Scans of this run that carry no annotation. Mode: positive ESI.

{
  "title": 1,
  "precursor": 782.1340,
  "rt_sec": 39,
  "mass": [144.082, 145.086, 161.110, 622.029],
  "rel_int": [9999, 1001, 1103, 1680]
}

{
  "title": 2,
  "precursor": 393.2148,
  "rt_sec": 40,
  "mass": [131.988, 149.022, 153.025, 167.068, 223.064, 224.063, 275.049, 327.161, 347.198, 393.211],
  "rel_int": [572, 1372, 422, 449, 1634, 867, 431, 577, 713, 9999]
}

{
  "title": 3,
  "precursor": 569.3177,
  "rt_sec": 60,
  "mass": [102.095, 110.067, 199.029, 339.223, 539.988, 566.287, 569.313],
  "rel_int": [309, 313, 506, 329, 313, 394, 9999]
}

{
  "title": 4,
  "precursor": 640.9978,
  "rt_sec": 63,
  "mass": [373.969, 538.007, 540.008, 562.007, 582.009, 601.942, 602.021, 603.023, 617.960, 637.988],
  "rel_int": [647, 1240, 682, 1030, 1766, 629, 9999, 1305, 677, 748]
}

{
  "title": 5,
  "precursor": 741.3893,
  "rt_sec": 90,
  "mass": [335.149, 380.865, 602.021, 622.042, 741.392],
  "rel_int": [666, 529, 693, 961, 9999]
}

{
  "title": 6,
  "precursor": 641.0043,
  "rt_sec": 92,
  "mass": [352.016, 413.985, 517.999, 562.000, 582.021, 602.024, 603.030, 604.027, 619.967, 637.971],
  "rel_int": [590, 562, 598, 1363, 1022, 9999, 1827, 652, 594, 770]
}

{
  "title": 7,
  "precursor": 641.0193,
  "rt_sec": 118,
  "mass": [371.970, 455.985, 518.001, 562.007, 582.020, 601.934, 602.026, 603.022, 617.969, 637.976],
  "rel_int": [651, 916, 1048, 773, 1372, 662, 9999, 1986, 948, 710]
}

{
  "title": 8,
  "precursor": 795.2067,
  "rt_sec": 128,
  "mass": [110.073, 213.086, 263.140, 264.146, 310.138, 311.133, 350.144, 492.221, 577.277, 729.931],
  "rel_int": [4162, 1455, 9999, 1478, 2134, 1532, 1240, 1160, 1278, 1179]
}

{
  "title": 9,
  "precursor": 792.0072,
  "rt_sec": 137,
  "mass": [110.072, 155.083, 263.141, 264.142, 310.141, 311.137, 421.185, 464.218, 527.739, 577.281],
  "rel_int": [4702, 983, 9999, 1586, 2038, 1306, 984, 1730, 1423, 1100]
}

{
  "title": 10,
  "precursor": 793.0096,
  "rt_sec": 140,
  "mass": [110.073, 155.084, 213.090, 263.141, 264.144, 310.139, 311.142, 350.149, 464.216, 655.280],
  "rel_int": [3713, 1121, 1188, 9999, 1157, 1600, 2092, 882, 1384, 935]
}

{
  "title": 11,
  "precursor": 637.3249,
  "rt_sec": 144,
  "mass": [343.163, 344.172, 345.180, 469.258, 470.257, 512.230, 602.020, 637.324],
  "rel_int": [3303, 9999, 1761, 1914, 763, 875, 1021, 2418]
}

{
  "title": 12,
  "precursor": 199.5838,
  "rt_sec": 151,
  "mass": [113.110, 139.057, 140.052, 177.054, 178.065, 183.027, 184.027, 196.074, 197.082, 198.042],
  "rel_int": [2573, 9999, 2097, 1318, 1903, 5663, 3491, 1243, 1286, 1697]
}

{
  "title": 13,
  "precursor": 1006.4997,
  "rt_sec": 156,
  "mass": [110.073, 155.083, 263.139, 367.235, 395.228, 409.210, 418.208, 464.214, 808.888, 1006.494],
  "rel_int": [3650, 2785, 9999, 4982, 5571, 3442, 2561, 4079, 2763, 5829]
}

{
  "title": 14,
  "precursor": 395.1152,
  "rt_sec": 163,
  "mass": [133.068, 202.113, 245.049, 257.045, 258.051, 269.087, 337.203, 377.105, 378.102, 395.109],
  "rel_int": [1334, 734, 4318, 9999, 1763, 745, 578, 2934, 584, 767]
}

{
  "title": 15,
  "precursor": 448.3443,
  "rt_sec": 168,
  "mass": [147.115, 156.105, 161.135, 255.212, 273.223, 274.224, 383.295, 430.332, 431.336, 448.342],
  "rel_int": [539, 565, 2142, 1911, 4882, 985, 1080, 9999, 2790, 1686]
}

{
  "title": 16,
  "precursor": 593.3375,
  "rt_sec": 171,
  "mass": [343.167, 344.175, 345.179, 346.177, 466.227, 468.251, 469.243, 470.266, 471.268, 593.333],
  "rel_int": [3154, 4377, 6054, 1210, 1106, 9999, 2358, 4292, 1732, 5707]
}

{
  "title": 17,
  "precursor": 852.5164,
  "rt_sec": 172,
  "mass": [301.071, 327.809, 622.036, 633.194, 656.198, 852.511],
  "rel_int": [87, 85, 128, 86, 108, 9999]
}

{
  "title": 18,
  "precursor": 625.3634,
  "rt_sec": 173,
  "mass": [477.991, 540.007, 541.009, 558.017, 622.029, 623.032],
  "rel_int": [614, 1448, 410, 465, 9999, 3171]
}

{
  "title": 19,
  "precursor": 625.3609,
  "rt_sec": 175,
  "mass": [393.971, 477.989, 540.005, 558.017, 622.028, 623.031],
  "rel_int": [402, 561, 1457, 523, 9999, 3152]
}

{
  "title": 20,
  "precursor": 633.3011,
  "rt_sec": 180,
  "mass": [345.183, 383.129, 401.136, 402.143, 470.265, 508.215, 509.207, 595.335, 622.035, 633.295],
  "rel_int": [1193, 4709, 9340, 1227, 836, 9999, 940, 748, 1380, 4619]
}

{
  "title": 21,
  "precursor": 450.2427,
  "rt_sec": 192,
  "mass": [250.111, 251.118, 310.133, 325.155, 326.158, 327.161, 429.328, 430.328, 431.335],
  "rel_int": [483, 405, 790, 9999, 2179, 454, 520, 3122, 1537]
}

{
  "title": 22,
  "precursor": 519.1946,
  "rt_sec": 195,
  "mass": [107.048, 199.079, 252.101, 302.096, 367.140, 374.193, 457.175, 473.186, 474.202, 519.190],
  "rel_int": [1550, 699, 699, 759, 918, 1031, 592, 3786, 659, 9999]
}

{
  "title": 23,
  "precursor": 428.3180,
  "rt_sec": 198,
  "mass": [123.080, 128.071, 133.101, 137.063, 161.131, 271.201, 391.931, 426.313, 428.314],
  "rel_int": [496, 1711, 425, 400, 633, 754, 446, 390, 9999]
}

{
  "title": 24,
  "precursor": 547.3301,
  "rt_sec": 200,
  "mass": [180.102, 271.147, 272.151, 273.156, 297.162, 298.167, 299.172, 422.242, 423.249, 547.323],
  "rel_int": [533, 787, 2417, 806, 2588, 9999, 1472, 4882, 1661, 3132]
}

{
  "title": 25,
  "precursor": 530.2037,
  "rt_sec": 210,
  "mass": [136.922, 190.955, 213.969, 231.979, 363.183, 407.119, 425.133, 443.139, 444.141, 445.140],
  "rel_int": [1763, 6547, 2019, 1235, 2907, 1919, 3159, 9999, 2380, 1263]
}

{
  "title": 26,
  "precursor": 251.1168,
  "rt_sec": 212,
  "mass": [134.048, 135.051, 152.057, 165.023, 167.032, 182.051, 183.054, 194.051],
  "rel_int": [5854, 629, 525, 2016, 571, 9999, 450, 1079]
}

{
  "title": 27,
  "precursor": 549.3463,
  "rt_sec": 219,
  "mass": [166.088, 299.175, 300.183, 301.191, 302.195, 424.259, 425.262, 426.274, 427.277, 549.343],
  "rel_int": [607, 1667, 3706, 9999, 2065, 9589, 3252, 7387, 2413, 7021]
}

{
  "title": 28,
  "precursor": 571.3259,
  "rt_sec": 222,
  "mass": [148.077, 315.171, 321.158, 322.166, 323.174, 324.174, 446.244, 447.254, 448.257, 571.324],
  "rel_int": [3315, 1316, 6103, 9999, 5693, 1304, 5776, 3283, 7353, 6288]
}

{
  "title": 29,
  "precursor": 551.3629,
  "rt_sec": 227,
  "mass": [300.184, 301.191, 302.195, 426.274, 427.279, 428.280, 551.358],
  "rel_int": [518, 5644, 1069, 9999, 2844, 417, 4453]
}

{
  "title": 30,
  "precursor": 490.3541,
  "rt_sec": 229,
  "mass": [161.134, 255.212, 273.222, 274.226, 383.294, 412.321, 430.331, 431.334, 472.342, 490.352],
  "rel_int": [1838, 1921, 5327, 1088, 2988, 3252, 9999, 2895, 1454, 4191]
}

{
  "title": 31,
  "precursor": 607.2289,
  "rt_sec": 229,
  "mass": [168.104, 180.103, 293.189, 301.155, 315.051, 316.057, 464.222, 465.224, 466.230, 589.307],
  "rel_int": [815, 757, 564, 684, 9999, 2003, 1717, 1192, 617, 630]
}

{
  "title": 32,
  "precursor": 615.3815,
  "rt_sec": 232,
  "mass": [113.096, 129.091, 161.135, 213.164, 253.200, 349.294, 367.302, 385.310, 386.311, 403.319],
  "rel_int": [1193, 1445, 1407, 1783, 1727, 1909, 2595, 9999, 3430, 1244]
}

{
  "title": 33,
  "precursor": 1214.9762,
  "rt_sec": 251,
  "mass": [126.056, 138.056, 167.037, 197.044, 204.088, 217.083, 256.083, 274.094, 275.098, 292.101],
  "rel_int": [1944, 1250, 1680, 1473, 4753, 1501, 1992, 9999, 2505, 3730]
}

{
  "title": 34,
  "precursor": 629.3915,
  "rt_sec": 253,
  "mass": [215.176, 255.219, 337.038, 338.043, 364.313, 381.317, 382.319, 399.326, 400.326, 414.301],
  "rel_int": [903, 1582, 1294, 1191, 1251, 9999, 2612, 2544, 2087, 1282]
}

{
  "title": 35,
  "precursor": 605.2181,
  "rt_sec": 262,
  "mass": [168.104, 289.153, 315.051, 339.232, 406.090, 407.102, 479.119, 480.129, 481.136, 482.138],
  "rel_int": [520, 565, 1333, 513, 646, 478, 876, 9999, 3152, 1110]
}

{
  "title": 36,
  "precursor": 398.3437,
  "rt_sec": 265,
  "mass": [98.098, 398.341],
  "rel_int": [102, 9999]
}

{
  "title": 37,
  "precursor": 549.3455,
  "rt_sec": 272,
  "mass": [257.169, 285.156, 299.171, 300.182, 301.186, 424.260, 425.266, 426.262, 547.352, 549.346],
  "rel_int": [4846, 2413, 2024, 7197, 2107, 9999, 2976, 894, 983, 5947]
}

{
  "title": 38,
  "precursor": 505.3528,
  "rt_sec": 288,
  "mass": [168.099, 241.175, 255.185, 256.194, 257.167, 257.199, 380.269, 381.283, 382.283, 505.351],
  "rel_int": [934, 1500, 6523, 9999, 1269, 2627, 2043, 2467, 824, 1994]
}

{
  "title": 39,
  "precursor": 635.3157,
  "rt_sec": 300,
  "mass": [242.068, 331.132, 349.142, 367.154, 368.164, 456.223, 457.210, 510.145, 510.232, 635.315],
  "rel_int": [657, 1504, 4794, 9999, 1583, 1434, 618, 618, 1837, 1514]
}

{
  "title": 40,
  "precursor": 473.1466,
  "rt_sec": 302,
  "mass": [123.043, 133.104, 135.118, 175.112, 361.135, 397.271, 447.110, 454.286, 471.320, 473.145],
  "rel_int": [359, 493, 341, 359, 740, 759, 389, 544, 377, 9999]
}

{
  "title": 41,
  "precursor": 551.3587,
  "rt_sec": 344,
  "mass": [95.089, 134.096, 136.112, 180.102, 181.108, 259.179, 301.192, 305.193],
  "rel_int": [404, 464, 2851, 9999, 1723, 977, 487, 411]
}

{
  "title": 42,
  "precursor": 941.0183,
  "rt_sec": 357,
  "mass": [86.096, 129.104, 184.071, 187.080, 187.110, 188.111, 209.090, 298.135, 499.294, 717.390],
  "rel_int": [762, 1969, 838, 757, 9999, 721, 1244, 1420, 838, 779]
}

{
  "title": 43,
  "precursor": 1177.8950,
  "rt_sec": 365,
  "mass": [339.268, 357.279, 358.282, 375.290, 785.592],
  "rel_int": [598, 9999, 2441, 1467, 670]
}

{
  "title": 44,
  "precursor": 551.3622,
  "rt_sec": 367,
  "mass": [136.113, 180.103, 181.107, 259.182, 426.274],
  "rel_int": [2198, 9999, 1433, 1500, 638]
}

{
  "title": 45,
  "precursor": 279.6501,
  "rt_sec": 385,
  "mass": [104.109, 125.000, 166.066, 172.952, 181.027, 184.074, 190.962, 198.968, 216.980, 240.102],
  "rel_int": [2790, 4394, 1700, 2695, 2925, 9999, 3911, 1791, 5839, 3806]
}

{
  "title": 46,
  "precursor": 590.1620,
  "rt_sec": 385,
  "mass": [104.108, 125.004, 184.074, 240.101, 241.101, 258.046, 319.194, 337.204, 338.217, 473.193],
  "rel_int": [837, 1053, 5576, 7861, 1637, 759, 1698, 9999, 1283, 873]
}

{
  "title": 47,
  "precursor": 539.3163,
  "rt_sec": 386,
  "mass": [104.109, 109.105, 146.984, 184.076, 240.102, 337.202, 337.274, 359.255, 473.198, 483.249],
  "rel_int": [1933, 787, 9999, 1681, 1034, 641, 8383, 629, 976, 4350]
}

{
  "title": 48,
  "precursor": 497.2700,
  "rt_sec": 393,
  "mass": [184.074, 185.078, 195.003, 337.198, 337.270, 439.220, 455.185, 457.232, 473.199, 474.195],
  "rel_int": [5893, 1551, 1266, 1492, 4494, 1036, 2817, 9999, 7128, 1837]
}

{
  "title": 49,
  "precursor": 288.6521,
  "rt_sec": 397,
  "mass": [125.001, 184.074, 214.942, 226.940, 237.996, 240.105, 252.956, 256.003, 272.993, 274.005],
  "rel_int": [5165, 9467, 7543, 1410, 1694, 1421, 1637, 9999, 4123, 1642]
}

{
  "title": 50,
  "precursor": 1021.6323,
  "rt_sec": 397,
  "mass": [104.108, 184.074, 483.250, 502.331, 520.339, 521.342, 522.342, 542.320, 543.322],
  "rel_int": [1529, 4060, 694, 590, 9999, 3381, 453, 2170, 785]
}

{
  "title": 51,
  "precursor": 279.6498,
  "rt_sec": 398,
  "mass": [104.108, 125.001, 136.933, 162.947, 172.953, 184.075, 190.963, 198.970, 216.980, 228.979],
  "rel_int": [4348, 2190, 2339, 1819, 2124, 9999, 3894, 2634, 4738, 1515]
}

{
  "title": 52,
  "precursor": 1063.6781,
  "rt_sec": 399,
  "mass": [104.108, 184.075, 483.249, 520.340, 521.343, 542.322, 543.324, 544.340, 545.344, 1063.684],
  "rel_int": [3020, 5307, 1190, 9999, 2712, 2479, 811, 9242, 2396, 1389]
}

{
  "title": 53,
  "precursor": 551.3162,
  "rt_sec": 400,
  "mass": [86.098, 104.108, 184.075, 240.107, 343.196, 473.198, 479.184, 497.195, 502.332, 526.319],
  "rel_int": [1413, 9999, 5156, 1352, 2832, 1376, 1451, 1709, 1616, 1416]
}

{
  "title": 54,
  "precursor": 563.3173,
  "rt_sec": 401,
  "mass": [104.108, 146.983, 184.075, 343.198, 361.275, 463.222, 507.247, 508.251, 526.332],
  "rel_int": [4387, 2189, 1400, 758, 588, 562, 9999, 579, 626]
}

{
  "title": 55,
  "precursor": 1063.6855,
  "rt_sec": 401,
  "mass": [104.109, 184.074, 483.246, 520.340, 521.341, 542.321, 544.340, 545.344, 566.328, 1063.673],
  "rel_int": [4609, 7978, 854, 9667, 2644, 815, 9999, 2710, 1224, 721]
}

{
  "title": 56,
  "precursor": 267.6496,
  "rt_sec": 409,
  "mass": [125.001, 135.924, 136.932, 172.953, 180.956, 184.074, 190.966, 198.971, 216.979, 240.101],
  "rel_int": [6415, 1568, 2702, 2169, 2024, 9999, 5248, 4538, 5639, 2424]
}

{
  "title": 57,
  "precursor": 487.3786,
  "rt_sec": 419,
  "mass": [165.093, 189.123, 210.974, 313.276, 314.288, 339.270, 431.203, 449.196, 485.326, 487.376],
  "rel_int": [260, 200, 240, 1368, 218, 209, 188, 417, 218, 9999]
}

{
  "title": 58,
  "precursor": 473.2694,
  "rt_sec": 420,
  "mass": [190.964, 195.003, 255.210, 308.946, 313.275, 364.971, 415.224, 431.186, 433.233, 449.195],
  "rel_int": [1933, 2362, 1538, 1383, 7773, 1763, 1846, 1075, 9999, 3171]
}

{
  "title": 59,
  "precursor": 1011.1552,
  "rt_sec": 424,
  "mass": [104.108, 459.248, 460.250, 496.338, 510.355, 515.313, 518.321, 519.324],
  "rel_int": [3618, 3930, 694, 446, 475, 431, 9999, 2031]
}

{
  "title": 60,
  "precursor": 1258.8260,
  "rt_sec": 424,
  "mass": [104.108, 459.248, 496.338, 510.353, 518.322, 519.326, 1010.650, 1011.151, 1011.659, 1013.658],
  "rel_int": [9999, 1832, 1612, 2247, 9579, 2112, 2959, 3896, 1681, 3193]
}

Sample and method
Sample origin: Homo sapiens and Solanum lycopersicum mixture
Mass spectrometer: maXis
Run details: extract: 70/30 methanol/water, SPE Oasis HLB; material: mixture of human serum (NIST SRM 1950), human fecal extracts and tomato seedling extract; serum percent: 75
Data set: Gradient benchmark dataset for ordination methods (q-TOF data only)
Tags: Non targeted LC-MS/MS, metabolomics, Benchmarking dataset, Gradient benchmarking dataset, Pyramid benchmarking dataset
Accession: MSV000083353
